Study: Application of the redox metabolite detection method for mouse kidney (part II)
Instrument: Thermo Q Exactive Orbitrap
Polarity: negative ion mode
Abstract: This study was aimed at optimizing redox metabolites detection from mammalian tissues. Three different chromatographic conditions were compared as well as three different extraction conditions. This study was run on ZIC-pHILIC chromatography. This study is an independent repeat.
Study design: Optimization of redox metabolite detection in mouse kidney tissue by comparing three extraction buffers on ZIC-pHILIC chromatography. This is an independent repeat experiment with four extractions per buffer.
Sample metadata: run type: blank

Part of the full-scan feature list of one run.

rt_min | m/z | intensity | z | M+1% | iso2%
5.57 | 86.025 | 2.5e4 | - | - | -
5.60 | 146.025 | 5.8e4 | - | - | -
5.60 | 71.014 | 5.6e4 | - | - | -
5.60 | 127.076 | 4.7e4 | - | - | -
5.60 | 137.024 | 4.6e4 | - | - | -
5.60 | 110.025 | 3.7e4 | - | - | -
5.60 | 143.035 | 3.6e4 | - | - | -
5.60 | 105.056 | 3.2e4 | - | - | -
5.60 | 188.952 | 3.2e4 | - | - | -
5.62 | 159.066 | 4.9e4 | - | - | -
5.62 | 114.020 | 4.1e4 | - | - | -
5.62 | 78.967 | 4.0e4 | - | - | -
5.62 | 237.871 | 3.7e4 | - | - | -
5.62 | 156.952 | 3.2e4 | - | - | -
5.62 | 199.134 | 3.1e4 | - | - | -
5.62 | 211.134 | 2.8e4 | - | - | -
5.62 | 227.129 | 2.4e4 | - | - | -
5.65 | 192.103 | 3.6e4 | - | - | -
5.65 | 262.153 | 3.1e4 | - | - | -
5.65 | 260.918 | 2.8e4 | - | - | -
5.65 | 167.108 | 2.7e4 | - | - | -
5.65 | 213.150 | 2.6e4 | - | - | -
5.67 | 170.082 | 5.8e4 | - | - | -
5.67 | 194.082 | 4.9e4 | - | - | -
5.67 | 169.135 | 3.1e4 | - | - | -
5.67 | 72.993 | 3.1e4 | - | - | -
5.67 | 125.061 | 3.0e4 | - | - | -
5.67 | 277.145 | 2.9e4 | - | - | -
5.70 | 167.058 | 4.8e4 | - | - | -
5.70 | 127.040 | 4.6e4 | - | - | -
5.70 | 214.833 | 3.8e4 | - | - | -
5.72 | 137.036 | 4.4e4 | - | - | -
5.72 | 280.207 | 3.9e4 | - | - | -
5.72 | 169.123 | 3.8e4 | - | - | -
5.72 | 163.077 | 3.6e4 | - | - | -
5.75 | 169.087 | 4.9e4 | - | - | -
5.75 | 259.921 | 4.7e4 | - | - | -
5.75 | 207.012 | 3.9e4 | - | - | -
5.75 | 93.019 | 3.5e4 | - | - | -
5.75 | 205.832 | 3.3e4 | - | - | -
5.75 | 431.031 | 3.0e4 | - | - | -
5.75 | 180.034 | 2.8e4 | - | - | -
5.77 | 233.924 | 2.5e4 | - | - | -
5.77 | 113.024 | 4.4e4 | - | - | -
5.77 | 172.142 | 4.3e4 | - | - | -
5.77 | 275.935 | 3.2e4 | - | - | -
5.77 | 220.887 | 3.0e4 | - | - | -
5.77 | 367.359 | 2.9e4 | - | - | -
5.77 | 283.256 | 2.7e4 | - | - | -
5.77 | 436.829 | 2.7e4 | - | - | -
5.77 | 381.862 | 2.5e4 | - | - | -
5.80 | 173.082 | 3.1e4 | - | - | -
5.82 | 250.948 | 3.3e4 | - | - | -
5.82 | 194.869 | 2.7e4 | - | - | -
5.82 | 159.103 | 2.5e4 | - | - | -
5.82 | 151.076 | 2.5e4 | - | - | -
5.85 | 157.051 | 4.8e4 | - | - | -
5.85 | 313.165 | 3.1e4 | - | - | -
5.85 | 359.881 | 2.7e4 | - | - | -
5.85 | 272.883 | 2.7e4 | - | - | -
5.85 | 267.144 | 2.6e4 | - | - | -
5.85 | 234.150 | 2.6e4 | - | - | -
5.85 | 201.113 | 2.5e4 | - | - | -
5.85 | 235.134 | 2.5e4 | - | - | -
5.85 | 283.256 | 2.5e4 | - | - | -
5.87 | 199.098 | 4.8e4 | - | - | -
5.87 | 196.867 | 4.2e4 | - | - | -
5.87 | 314.887 | 4.1e4 | - | - | -
5.87 | 99.009 | 4.1e4 | - | - | -
5.87 | 236.953 | 3.7e4 | - | - | -
5.87 | 94.977 | 3.2e4 | - | - | -
5.90 | 99.045 | 4.6e4 | - | - | -
5.90 | 122.033 | 4.6e4 | - | - | -
5.90 | 234.872 | 3.0e4 | - | - | -
5.90 | 394.852 | 2.6e4 | - | - | -
5.92 | 137.036 | 4.8e4 | - | - | -
5.92 | 141.092 | 4.4e4 | - | - | -
5.92 | 213.143 | 3.8e4 | - | - | -
5.95 | 240.871 | 4.6e4 | - | - | -
5.95 | 156.954 | 4.2e4 | - | - | -
5.95 | 91.040 | 4.2e4 | - | - | -
5.95 | 143.035 | 4.0e4 | - | - | -
5.95 | 88.988 | 3.9e4 | - | - | -
5.95 | 219.940 | 2.9e4 | - | - | -
5.95 | 300.904 | 2.6e4 | - | - | -
5.95 | 348.883 | 2.6e4 | - | - | -
5.97 | 122.025 | 3.9e4 | - | - | -
5.97 | 526.819 | 3.8e4 | - | - | -
5.97 | 199.134 | 3.0e4 | - | - | -
5.97 | 140.966 | 2.9e4 | - | - | -
6.00 | 277.144 | 3.0e4 | - | - | -
6.00 | 306.898 | 2.7e4 | - | - | -
6.00 | 164.035 | 2.5e4 | - | - | -
6.02 | 169.087 | 4.7e4 | - | - | -
6.02 | 187.098 | 4.0e4 | - | - | -
6.02 | 168.050 | 4.0e4 | - | - | -
6.02 | 131.071 | 3.9e4 | - | - | -
6.02 | 221.182 | 3.6e4 | - | - | -
6.02 | 78.967 | 3.1e4 | - | - | -
6.02 | 265.164 | 3.1e4 | - | - | -
6.02 | 126.092 | 3.1e4 | - | - | -
6.02 | 313.165 | 2.9e4 | - | - | -
6.02 | 344.853 | 2.6e4 | - | - | -
6.05 | 94.984 | 5.8e4 | - | - | -
6.05 | 191.108 | 3.7e4 | - | - | -
6.05 | 464.992 | 3.4e4 | - | - | -
6.05 | 187.061 | 2.9e4 | - | - | -
6.05 | 402.888 | 2.9e4 | - | - | -
6.05 | 196.011 | 2.8e4 | - | - | -
6.05 | 238.889 | 2.5e4 | - | - | -
6.05 | 298.156 | 2.5e4 | - | - | -
6.07 | 250.948 | 3.4e4 | - | - | -
6.07 | 139.076 | 3.1e4 | - | - | -
6.07 | 201.113 | 3.1e4 | - | - | -
6.07 | 205.832 | 2.8e4 | - | - | -
6.07 | 123.045 | 2.7e4 | - | - | -
6.07 | 227.129 | 2.5e4 | - | - | -
6.10 | 170.028 | 4.0e4 | - | - | -
6.10 | 110.025 | 3.2e4 | - | - | -
6.10 | 498.831 | 3.1e4 | - | - | -
6.10 | 161.009 | 2.9e4 | - | - | -
6.10 | 361.870 | 2.6e4 | - | - | -
6.10 | 260.880 | 2.5e4 | - | - | -
6.12 | 116.080 | 4.0e4 | - | - | -
6.12 | 249.171 | 2.8e4 | - | - | -
6.12 | 88.040 | 2.7e4 | - | - | -
6.12 | 141.056 | 2.6e4 | - | - | -
6.12 | 133.066 | 2.6e4 | - | - | -
6.15 | 132.868 | 4.7e4 | - | - | -
6.15 | 214.833 | 3.5e4 | - | - | -
6.15 | 145.014 | 3.4e4 | - | - | -
6.15 | 153.092 | 2.9e4 | - | - | -
6.15 | 161.046 | 2.7e4 | - | - | -
6.17 | 169.123 | 4.0e4 | - | - | -
6.17 | 205.832 | 2.9e4 | - | - | -
6.17 | 341.115 | 2.6e4 | - | - | -
6.17 | 270.252 | 2.4e4 | - | - | -
6.20 | 112.999 | 4.7e4 | - | - | -
6.20 | 297.244 | 4.1e4 | - | - | -
6.20 | 237.871 | 3.4e4 | - | - | -
6.20 | 431.031 | 3.0e4 | - | - | -
6.20 | 193.123 | 2.7e4 | - | - | -
6.22 | 194.082 | 4.2e4 | - | - | -
6.22 | 191.108 | 3.1e4 | - | - | -
6.22 | 152.035 | 2.6e4 | - | - | -
6.22 | 283.256 | 2.5e4 | - | - | -
6.22 | 211.145 | 2.5e4 | - | - | -
6.25 | 203.834 | 3.1e4 | - | - | -
6.25 | 498.833 | 2.9e4 | - | - | -
6.25 | 174.962 | 2.8e4 | - | - | -
6.25 | 300.911 | 2.7e4 | - | - | -
6.30 | 194.869 | 4.1e4 | - | - | -
6.30 | 234.158 | 3.8e4 | - | - | -
6.30 | 150.002 | 3.5e4 | - | - | -
6.30 | 96.009 | 3.3e4 | - | - | -
6.30 | 236.953 | 3.2e4 | - | - | -
6.30 | 300.904 | 3.1e4 | - | - | -
6.30 | 213.143 | 3.0e4 | - | - | -
6.30 | 182.931 | 2.5e4 | - | - | -
6.32 | 183.103 | 4.8e4 | - | - | -
6.32 | 414.847 | 3.4e4 | - | - | -
6.32 | 196.011 | 3.4e4 | - | - | -
6.32 | 196.867 | 3.4e4 | - | - | -
6.32 | 300.911 | 2.7e4 | - | - | -
6.32 | 257.239 | 2.6e4 | - | - | -
6.32 | 223.077 | 2.6e4 | - | - | -
6.32 | 399.873 | 2.5e4 | - | - | -
6.35 | 238.870 | 3.8e4 | - | - | -
6.35 | 121.041 | 3.2e4 | - | - | -
6.35 | 448.843 | 3.1e4 | - | - | -
6.35 | 314.930 | 2.4e4 | - | - | -
6.37 | 319.899 | 5.5e4 | - | - | -
6.37 | 127.076 | 4.6e4 | - | - | -
6.37 | 127.040 | 4.1e4 | - | - | -
6.37 | 275.935 | 3.4e4 | - | - | -
6.37 | 153.092 | 3.2e4 | - | - | -
6.37 | 88.040 | 3.0e4 | - | - | -
6.37 | 88.988 | 3.0e4 | - | - | -
6.37 | 133.066 | 2.8e4 | - | - | -
6.37 | 86.025 | 2.7e4 | - | - | -
6.37 | 337.205 | 2.6e4 | - | - | -
6.37 | 498.832 | 2.5e4 | - | - | -
6.40 | 113.061 | 4.5e4 | - | - | -
6.40 | 265.164 | 3.2e4 | - | - | -
6.40 | 298.156 | 2.6e4 | - | - | -
6.40 | 466.853 | 2.5e4 | - | - | -
6.42 | 169.087 | 5.7e4 | - | - | -
6.42 | 159.103 | 3.1e4 | - | - | -
6.42 | 313.165 | 3.0e4 | - | - | -
6.42 | 199.134 | 2.9e4 | - | - | -
6.42 | 193.123 | 2.8e4 | - | - | -
6.42 | 249.171 | 2.7e4 | - | - | -
6.42 | 119.035 | 2.5e4 | - | - | -
6.45 | 125.900 | 5.4e4 | - | - | -
6.45 | 101.981 | 4.2e4 | - | - | -
6.45 | 125.061 | 3.4e4 | - | - | -
6.45 | 116.080 | 3.2e4 | - | - | -
6.45 | 236.096 | 2.6e4 | - | - | -
6.45 | 295.138 | 2.5e4 | - | - | -
6.47 | 380.863 | 5.5e4 | 1 | 35 | -
